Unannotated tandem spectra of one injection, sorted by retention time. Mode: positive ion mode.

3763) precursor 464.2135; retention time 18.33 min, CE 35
284.9352 999
324.9576 450
163.1201 216
231.0607 131
145.0837 130
249.0661 89
189.1246 59
446.3481 57
267.0215 51
289.0186 45
271.0357 39
219.1332 36
201.0092 36

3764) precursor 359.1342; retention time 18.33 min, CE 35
341.0793 999
197.1398 919
323.2022 305
337.2646 98
350.0301 91
313.3316 67
179.1143 49
265.0782 43
221.1341 41
239.2773 32
342.2193 31

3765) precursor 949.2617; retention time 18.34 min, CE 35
787.0628 999
317.0838 830
479.0487 251
302.1489 52
930.8183 39

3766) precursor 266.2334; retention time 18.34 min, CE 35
258.0147 999
237.9644 612
202.1020 378
222.0773 243
223.1754 72
166.1161 64
251.0413 59
167.0126 50
248.1385 50
238.9844 48
174.0109 47
256.7800 42
242.9231 34

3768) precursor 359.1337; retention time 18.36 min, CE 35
341.0631 999
197.0854 902
323.2046 184
155.1910 74
179.1517 71
278.1750 47
342.3034 45
239.2114 37
313.1512 37
337.0668 35
350.1884 34
261.2342 33

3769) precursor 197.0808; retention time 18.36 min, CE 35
155.1025 999
179.1471 207
139.1364 73

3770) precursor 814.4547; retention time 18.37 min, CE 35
634.3561 999
574.4443 295
605.3110 72
557.3901 43

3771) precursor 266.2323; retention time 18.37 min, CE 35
257.9382 999
238.0237 559
202.0388 286
222.2586 198
248.1711 64
173.9447 53
223.1322 49
166.9719 49
165.9464 45
249.1070 39
120.0419 30

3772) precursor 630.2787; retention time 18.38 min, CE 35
586.1085 999
612.0607 573
348.1324 464
466.2383 393
304.1918 227
594.1758 220
247.2042 215
568.2160 204
283.1497 139
550.1400 126
449.0363 116
405.1340 76
203.0330 69
472.2491 64

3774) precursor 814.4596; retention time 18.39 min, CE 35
634.3422 999
574.3467 286
605.2557 80
616.3664 33
557.3010 32

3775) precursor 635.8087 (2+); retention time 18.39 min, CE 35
617.3058 999
575.4797 467
221.2538 306
397.3054 190
474.3289 173
599.0190 152
555.3050 150
473.0715 143
618.2040 141
618.8259 119
554.1291 117
437.1938 112
423.4117 111
581.7850 107

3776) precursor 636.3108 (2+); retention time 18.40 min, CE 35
618.4558 999
617.5460 466
575.5974 324
554.8224 257
425.0917 199
576.5424 198
424.0152 144
474.4227 140
586.6787 109
406.7560 108
412.1801 107
221.0951 105
614.0495 101
363.9597 100

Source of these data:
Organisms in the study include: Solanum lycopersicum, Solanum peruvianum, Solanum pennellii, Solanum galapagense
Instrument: LTQ-FT (Thermo Fisher Scientific)
Sample: cultivar: LA0372; tissue: fruit; organism: Solanum peruvianum
Dataset: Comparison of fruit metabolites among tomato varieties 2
